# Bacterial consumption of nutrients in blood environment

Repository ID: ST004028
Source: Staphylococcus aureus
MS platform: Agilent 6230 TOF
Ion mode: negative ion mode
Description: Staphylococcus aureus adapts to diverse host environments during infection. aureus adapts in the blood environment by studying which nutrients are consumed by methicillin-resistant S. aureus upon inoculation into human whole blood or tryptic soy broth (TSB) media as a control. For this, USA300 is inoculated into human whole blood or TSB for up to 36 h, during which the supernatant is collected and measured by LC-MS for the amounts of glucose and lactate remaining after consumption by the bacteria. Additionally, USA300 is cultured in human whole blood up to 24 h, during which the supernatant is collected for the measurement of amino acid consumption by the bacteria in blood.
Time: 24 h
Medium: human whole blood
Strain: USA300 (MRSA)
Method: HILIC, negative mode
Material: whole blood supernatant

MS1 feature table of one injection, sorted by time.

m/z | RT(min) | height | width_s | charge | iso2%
891.386 | 1.71 | 1.5e4 | 9 | - | -
524.296 | 1.71 | 1.5e4 | 7 | - | -
443.084 | 1.71 | 1.1e4 | 8 | - | -
416.127 | 1.71 | 1.1e4 | 6 | - | -
336.063 | 1.71 | 1.1e4 | 6 | - | -
836.483 | 1.71 | 1.0e4 | 6 | - | -
546.280 | 1.71 | 9.4e3 | 10 | - | -
532.218 | 1.71 | 7.5e3 | 15 | - | -
609.917 | 1.73 | 3.1e4 | 11 | - | -
414.854 | 1.73 | 2.9e4 | 12 | - | -
388.061 | 1.73 | 2.9e4 | 9 | - | -
354.886 | 1.73 | 2.7e4 | 9 | - | -
274.919 | 1.73 | 2.4e4 | 9 | - | -
550.085 | 1.73 | 2.4e4 | 13 | - | -
286.032 | 1.73 | 2.1e4 | 9 | - | -
348.954 | 1.73 | 2.0e4 | 10 | - | -
320.061 | 1.73 | 1.9e4 | 14 | - | -
403.058 | 1.73 | 1.9e4 | 8 | - | -
266.972 | 1.73 | 1.8e4 | 4 | - | -
85.028 | 1.73 | 1.6e4 | 14 | - | -
396.853 | 1.73 | 1.6e4 | 9 | - | -
161.043 | 1.73 | 1.6e4 | 9 | - | -
454.197 | 1.73 | 1.4e4 | 9 | - | -
340.054 | 1.73 | 1.4e4 | 15 | - | -
491.040 | 1.73 | 1.4e4 | 7 | - | -
225.080 | 1.73 | 1.3e4 | 6 | - | -
419.054 | 1.73 | 1.2e4 | 7 | - | -
145.014 | 1.73 | 1.1e4 | 8 | - | -
582.186 | 1.73 | 1.0e4 | 5 | - | -
422.986 | 1.73 | 9.9e3 | 16 | - | -
508.895 | 1.73 | 9.9e3 | 12 | - | -
438.032 | 1.73 | 9.5e3 | 12 | - | -
527.915 | 1.73 | 8.9e3 | 9 | - | -
389.070 | 1.73 | 8.7e3 | 12 | - | -
368.088 | 1.73 | 8.6e3 | 5 | - | -
345.028 | 1.73 | 8.2e3 | 8 | - | -
625.893 | 1.73 | 7.4e3 | 7 | - | -
534.807 | 1.73 | 7.3e3 | 13 | - | -
313.166 | 1.75 | 3.2e4 | 15 | - | -
181.047 | 1.75 | 2.5e4 | 11 | - | -
